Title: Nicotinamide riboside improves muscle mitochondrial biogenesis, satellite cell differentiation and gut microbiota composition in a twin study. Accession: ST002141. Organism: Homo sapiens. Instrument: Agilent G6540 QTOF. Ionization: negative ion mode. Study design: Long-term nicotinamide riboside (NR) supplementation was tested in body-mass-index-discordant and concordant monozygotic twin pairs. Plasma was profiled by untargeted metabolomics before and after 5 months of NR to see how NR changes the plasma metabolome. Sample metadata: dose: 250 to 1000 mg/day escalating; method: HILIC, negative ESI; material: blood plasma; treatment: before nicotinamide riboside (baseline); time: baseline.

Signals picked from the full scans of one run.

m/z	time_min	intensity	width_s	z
296.994	0.12	2.1e3	7	-
510.992	0.14	1.8e3	6	-
558.991	0.15	2.1e3	8	-
448.995	0.18	1.8e3	20	-
398.997	0.30	1.9e3	9	-
599.002	0.31	2.0e3	9	-
436.990	0.33	1.9e3	3	-
1533.315	0.41	2.4e4	3	1
1597.329	0.41	1.7e4	3	1
893.192	0.42	1.6e5	2	1
957.205	0.42	1.3e5	2	1
1021.217	0.42	1.1e5	2	1
1085.229	0.42	9.0e4	2	1
1149.241	0.42	6.6e4	2	1
1213.253	0.42	5.5e4	2	1
1277.266	0.42	4.4e4	2	1
1341.278	0.42	3.4e4	2	1
1405.291	0.42	3.1e4	2	1
1469.303	0.42	2.5e4	2	1
1063.227	0.42	7.9e3	2	-
1127.242	0.42	7.5e3	2	-
1191.253	0.42	6.5e3	2	-
1019.200	0.42	5.9e3	2	-
1083.213	0.42	5.3e3	2	-
1255.264	0.42	5.1e3	2	-
1319.281	0.42	4.2e3	2	-
1383.289	0.42	3.4e3	2	-
701.155	0.43	2.4e5	2	1
765.167	0.43	2.3e5	2	1
637.142	0.43	2.0e5	2	1
829.179	0.43	1.9e5	2	1
573.130	0.43	9.2e4	2	1
1175.775	0.43	3.7e4	3	1
743.166	0.43	2.2e4	2	-
679.153	0.43	2.1e4	2	-
807.179	0.43	1.8e4	2	-
615.140	0.43	1.8e4	2	-
871.191	0.43	1.6e4	2	-
509.116	0.43	1.5e4	2	-
935.205	0.43	1.1e4	2	-
551.127	0.43	1.1e4	2	-
999.217	0.43	1.0e4	2	-
1211.751	0.43	9.1e3	2	1
793.195	0.43	9.0e3	2	-
729.183	0.43	8.9e3	2	-
665.171	0.43	8.3e3	2	-
857.208	0.43	7.9e3	2	-
827.162	0.43	7.3e3	2	-
891.176	0.43	7.3e3	2	-
699.139	0.43	6.6e3	2	-
955.188	0.43	6.4e3	2	-
1174.763	0.43	3.0e3	2	-
915.598	0.44	1.1e4	2	1
350.993	0.44	3.1e3	42	-
402.994	0.44	2.8e3	7	-
322.995	0.44	2.8e3	9	-
544.997	0.44	2.5e3	14	-
444.991	0.44	2.5e3	35	-
342.987	0.44	2.1e3	6	-
595.494	0.45	2.0e5	2	1
583.256	0.45	1.7e5	2	1
593.478	0.45	6.4e4	2	1
575.468	0.45	5.1e4	2	-
577.483	0.45	4.4e4	2	-
557.457	0.45	3.5e4	2	-
573.452	0.45	2.6e4	2	-
591.462	0.45	2.5e4	2	1
569.477	0.45	1.6e4	2	-
423.001	0.45	3.0e3	11	-
366.999	0.45	2.6e3	10	-
466.994	0.45	2.6e3	19	-
354.993	0.45	2.5e3	17	-
236.995	0.45	2.4e3	4	-
576.997	0.45	2.4e3	20	-
332.996	0.45	2.3e3	32	-
526.996	0.45	2.2e3	31	-
348.994	0.45	2.0e3	18	-
675.000	0.45	2.0e3	34	-
620.998	0.45	1.9e3	48	-
288.996	0.45	1.9e3	8	-
665.006	0.45	1.9e3	4	-
168.990	0.45	1.8e3	7	-
473.282	0.46	1.4e4	2	-
567.462	0.46	1.1e4	2	-
537.415	0.46	1.1e4	2	-
539.431	0.46	1.0e4	2	-
294.986	0.46	3.6e3	24	-
334.993	0.46	3.2e3	8	-
226.994	0.46	3.1e3	10	-
130.992	0.46	2.9e3	9	-
555.001	0.46	2.9e3	26	-
398.997	0.46	2.8e3	9	-
500.997	0.46	2.8e3	14	-
274.995	0.46	2.6e3	8	-
548.998	0.46	2.5e3	34	-
291.000	0.46	2.4e3	5	-
304.993	0.46	2.4e3	9	-
284.997	0.46	2.4e3	3	-
502.995	0.46	2.3e3	53	-
536.997	0.46	2.2e3	43	-
619.005	0.46	2.2e3	8	-
494.994	0.46	2.2e3	35	-
604.998	0.46	2.1e3	43	-
312.993	0.46	2.1e3	8	-
582.996	0.46	2.1e3	20	-
719.002	0.46	2.1e3	21	-
316.995	0.46	2.0e3	15	-
669.002	0.46	1.9e3	32	-
558.995	0.46	1.9e3	17	-
270.994	0.46	1.9e3	6	-
360.992	0.46	1.9e3	21	-
212.991	0.46	1.9e3	11	-
725.001	0.46	1.9e3	31	-
643.000	0.46	1.8e3	44	-
849.006	0.46	1.8e3	9	-
711.002	0.46	1.8e3	48	-
293.176	0.47	5.2e3	4	-
244.988	0.47	4.3e3	10	-
203.001	0.47	4.0e3	4	-
358.994	0.47	3.8e3	11	-
324.993	0.47	3.7e3	10	-
258.999	0.47	3.6e3	6	-
416.998	0.47	3.3e3	8	-
430.995	0.47	3.3e3	10	-
472.998	0.47	3.1e3	28	-
336.991	0.47	3.0e3	10	-
318.992	0.47	2.8e3	3	-
532.997	0.47	2.7e3	33	-
498.996	0.47	2.7e3	31	-
518.997	0.47	2.6e3	30	-
597.000	0.47	2.6e3	27	-
286.990	0.47	2.6e3	9	-
462.995	0.47	2.6e3	12	-
480.999	0.47	2.5e3	9	-
484.995	0.47	2.5e3	42	-
572.999	0.47	2.5e3	28	-
511.000	0.47	2.5e3	6	-
449.000	0.47	2.4e3	7	-
587.001	0.47	2.4e3	22	-
504.998	0.47	2.4e3	28	-
426.990	0.47	2.4e3	13	-
578.998	0.47	2.3e3	12	-
339.000	0.47	2.3e3	6	-
478.996	0.47	2.2e3	26	-
242.990	0.47	2.2e3	7	-
645.000	0.47	2.2e3	35	-
570.996	0.47	2.1e3	51	-
731.001	0.47	2.1e3	22	-
773.005	0.47	2.1e3	28	-
717.001	0.47	2.0e3	29	-
256.990	0.47	2.0e3	34	-
691.001	0.47	2.0e3	30	-
634.999	0.47	2.0e3	45	-
767.001	0.47	2.0e3	29	-
330.992	0.47	1.9e3	29	-
727.000	0.47	1.9e3	44	-
651.000	0.47	1.9e3	65	-
254.989	0.47	1.9e3	12	-
700.998	0.47	1.9e3	12	-
606.998	0.47	1.9e3	35	-
574.998	0.47	1.9e3	33	-
703.001	0.47	1.8e3	28	-
324.990	0.48	3.5e3	7	-
356.995	0.48	3.1e3	52	-
432.996	0.48	3.0e3	23	-
476.993	0.48	2.9e3	13	-
418.995	0.48	2.8e3	6	-
306.997	0.48	2.8e3	12	-
488.995	0.48	2.7e3	20	-
655.000	0.48	2.6e3	11	-
436.993	0.48	2.6e3	15	-
512.997	0.48	2.6e3	26	-
370.996	0.48	2.5e3	37	-
378.996	0.48	2.5e3	12	-
630.998	0.48	2.5e3	11	-
566.998	0.48	2.5e3	31	-
320.995	0.48	2.5e3	13	-
600.999	0.48	2.4e3	31	-
543.001	0.48	2.3e3	10	-
637.000	0.48	2.3e3	28	-
380.994	0.48	2.2e3	22	-
346.993	0.48	2.2e3	19	-
598.999	0.48	2.1e3	20	-
659.000	0.48	2.1e3	9	-
657.000	0.48	2.0e3	29	-
692.999	0.48	2.0e3	33	-
560.998	0.48	1.9e3	29	-
666.998	0.48	1.8e3	51	-
410.999	0.48	1.8e3	4	-
749.002	0.48	1.8e3	28	-
779.003	0.48	1.8e3	42	-
739.001	0.48	1.8e3	24	-
465.305	0.49	1.1e4	2	-
452.996	0.49	2.7e3	26	-
552.996	0.49	2.4e3	35	-
811.006	0.49	1.8e3	14	-
213.023	0.50	2.3e4	2	-
591.000	0.50	2.0e3	10	-
480.994	0.51	2.2e3	22	-
640.997	0.51	1.9e3	29	-
783.004	0.51	1.9e3	46	-
187.007	0.53	6.8e4	2	-
410.989	0.53	1.8e3	6	-
382.994	0.54	2.6e3	10	-
172.991	0.55	1.1e5	2	1
239.092	0.55	1.6e4	2	-
296.994	0.56	1.9e3	10	-
367.158	0.57	6.2e4	3	1
735.323	0.57	1.9e4	2	-
57.976	0.57	2.5e3	2	-
737.334	0.58	8.9e3	2	-
229.861	0.58	3.6e3	2	-
370.176	0.59	2.4e3	3	-
397.205	0.60	1.1e4	2	-
390.996	0.61	2.1e3	4	-
378.992	0.61	2.0e3	6	-
306.993	0.61	1.8e3	3	-
212.002	0.62	3.8e4	2	-
178.880	0.62	8.7e3	6	-
180.878	0.62	4.3e3	6	-
520.994	0.64	2.2e3	43	-
492.995	0.64	1.8e3	99	-
878.591	0.65	1.5e4	2	1
179.057	0.65	1.3e4	2	-
306.996	0.65	2.7e3	13	-
368.991	0.65	2.6e3	32	-
500.994	0.65	2.5e3	28	-
462.994	0.65	2.3e3	22	-
448.995	0.65	2.3e3	25	-
354.994	0.65	2.2e3	15	-
454.998	0.65	2.2e3	37	-
396.992	0.65	2.1e3	45	-
274.991	0.65	2.0e3	13	-
568.998	0.65	1.9e3	122	-
316.992	0.65	1.8e3	26	-
850.561	0.66	3.9e4	2	1
852.574	0.66	2.2e4	2	1
854.590	0.66	1.8e4	2	1
341.000	0.66	3.1e3	13	-
259.000	0.66	2.8e3	15	-
291.002	0.66	2.3e3	4	-
280.987	0.66	2.3e3	6	-
338.995	0.66	2.2e3	62	-
663.003	0.66	2.1e3	12	-
412.992	0.66	2.0e3	23	-
590.997	0.66	1.9e3	19	-
528.995	0.66	1.9e3	19	-
304.992	0.66	1.9e3	13	-
366.996	0.66	1.9e3	10	-
826.560	0.67	3.8e4	2	1
828.574	0.67	2.4e4	3	1
824.545	0.67	1.8e4	2	1
426.991	0.67	2.2e3	59	-
538.996	0.67	2.1e3	51	-
320.996	0.67	2.1e3	17	-
286.992	0.67	2.0e3	9	-
117.055	0.67	2.0e3	2	-
404.992	0.67	1.9e3	12	-
830.591	0.68	2.0e4	2	1
131.071	0.68	2.1e3	2	-
544.995	0.68	1.9e3	33	-
802.560	0.69	7.2e4	2	1
804.574	0.69	3.8e4	3	1
776.544	0.69	8.5e3	2	1
800.543	0.69	4.1e3	2	-
1562.129	0.69	2.7e3	2	-
422.999	0.69	2.5e3	51	-
388.996	0.69	2.5e3	41	-
468.992	0.69	2.4e3	6	-
505.000	0.69	2.4e3	20	-
284.994	0.69	2.0e3	14	-
508.997	0.69	2.0e3	9	-
774.536	0.70	2.7e3	2	-
402.995	0.70	2.5e3	15	-
396.996	0.70	2.0e3	6	-
312.992	0.70	1.9e3	21	-
511.000	0.70	1.9e3	10	-
746.512	0.71	4.3e3	2	-
748.526	0.71	4.0e3	2	-
404.998	0.71	1.9e3	18	-
762.507	0.72	2.3e3	4	-
314.991	0.73	2.3e3	20	-
178.880	0.74	2.1e3	8	-
388.992	0.75	1.8e3	9	-
103.040	0.77	1.7e4	2	-
542.995	0.77	2.1e3	34	-
117.056	0.78	1.5e4	3	-
496.993	0.78	1.8e3	7	-
300.991	0.82	1.8e3	8	-
512.994	0.88	2.0e3	9	-
385.169	0.91	5.4e3	4	-
129.056	0.92	4.4e4	4	1
438.998	0.92	1.8e3	6	-
747.565	0.95	7.8e3	7	1
815.552	0.95	2.6e3	4	-
764.554	0.97	1.3e4	3	1
762.540	0.97	7.6e3	3	1
736.522	0.99	2.6e3	3	-
737.531	1.00	2.0e3	7	-
745.550	1.01	3.7e3	6	1
342.990	1.02	2.1e3	31	-
444.993	1.02	1.9e3	23	-
354.992	1.02	1.9e3	9	-
709.002	1.02	1.8e3	37	-
178.051	1.03	1.5e5	2	1
112.986	1.03	9.6e4	4	1
103.040	1.03	4.1e4	4	1
238.077	1.03	3.6e4	2	2
129.056	1.03	5.9e3	2	-
226.992	1.03	4.2e3	2	-
719.535	1.03	4.2e3	4	1
244.989	1.03	3.9e3	6	-
259.001	1.03	3.6e3	4	-
477.163	1.03	3.2e3	3	-
130.993	1.03	2.8e3	6	-
366.998	1.03	2.8e3	8	-
294.986	1.03	2.6e3	49	-
386.992	1.03	2.6e3	6	-
291.003	1.03	2.5e3	6	-
344.989	1.03	2.5e3	26	-
286.993	1.03	2.4e3	4	-
448.999	1.03	2.4e3	10	-
402.994	1.03	2.4e3	10	-
61.988	1.03	2.4e3	3	-
476.990	1.03	2.3e3	10	-
406.994	1.03	2.3e3	18	-
536.999	1.03	2.2e3	39	-
587.002	1.03	2.2e3	34	-
578.999	1.03	2.2e3	33	-
480.997	1.03	2.2e3	55	-
180.990	1.03	2.1e3	5	-
512.999	1.03	2.1e3	7	-
378.995	1.03	2.0e3	24	-
430.996	1.03	2.0e3	6	-
582.997	1.03	2.0e3	41	-
514.999	1.03	2.0e3	20	-
362.992	1.03	1.9e3	15	-
240.989	1.03	1.9e3	12	-
298.995	1.03	1.9e3	6	-
444.989	1.03	1.9e3	5	-
270.988	1.03	1.9e3	4	-
254.989	1.03	1.9e3	6	-
468.997	1.03	1.9e3	25	-
701.000	1.03	1.9e3	23	-
562.998	1.03	1.9e3	24	-
224.997	1.03	1.8e3	6	-
228.991	1.03	1.8e3	21	-
404.995	1.03	1.8e3	24	-
296.996	1.03	1.8e3	35	-
594.999	1.03	1.8e3	48	-
558.995	1.03	1.8e3	36	-
616.998	1.03	1.8e3	62	-
448.307	1.04	3.7e4	4	1
68.996	1.04	1.8e4	4	-
144.992	1.04	6.1e3	4	-
162.983	1.04	4.4e3	7	-
302.993	1.04	2.7e3	6	-
458.992	1.04	2.7e3	7	-
334.992	1.04	2.6e3	17	-
284.997	1.04	2.6e3	6	-
518.999	1.04	2.5e3	14	-
532.996	1.04	2.4e3	10	-
336.992	1.04	2.4e3	15	-
482.996	1.04	2.3e3	11	-
218.989	1.04	2.3e3	32	-
250.995	1.04	2.3e3	8	-
488.996	1.04	2.3e3	14	-
350.992	1.04	2.3e3	89	-
526.998	1.04	2.2e3	26	-
418.992	1.04	2.2e3	26	-
370.994	1.04	2.1e3	7	-
462.998	1.04	2.1e3	10	-
494.995	1.04	2.1e3	23	-
176.999	1.04	2.0e3	4	-
436.997	1.04	2.0e3	12	-
456.997	1.04	2.0e3	6	-
665.004	1.04	2.0e3	6	-
348.997	1.04	2.0e3	6	-
622.997	1.04	2.0e3	34	-
510.995	1.04	1.9e3	9	-
118.992	1.04	1.9e3	7	-
713.004	1.04	1.9e3	18	-
598.998	1.04	1.9e3	62	-
656.999	1.04	1.8e3	61	-
530.999	1.04	1.8e3	59	-
715.001	1.04	1.8e3	45	-
438.994	1.04	1.8e3	14	-
614.997	1.04	1.8e3	29	-
322.994	1.04	1.8e3	23	-
252.990	1.05	2.2e3	6	-
399.000	1.05	2.2e3	14	-
546.998	1.05	2.0e3	56	-
274.991	1.05	1.9e3	17	-
380.992	1.05	1.8e3	5	-
410.995	1.05	1.8e3	34	-
382.994	1.06	2.0e3	9	-
562.300	1.06	2.0e3	4	1
346.994	1.06	2.0e3	22	-
314.992	1.09	1.8e3	39	-
115.040	1.10	1.3e4	3	-
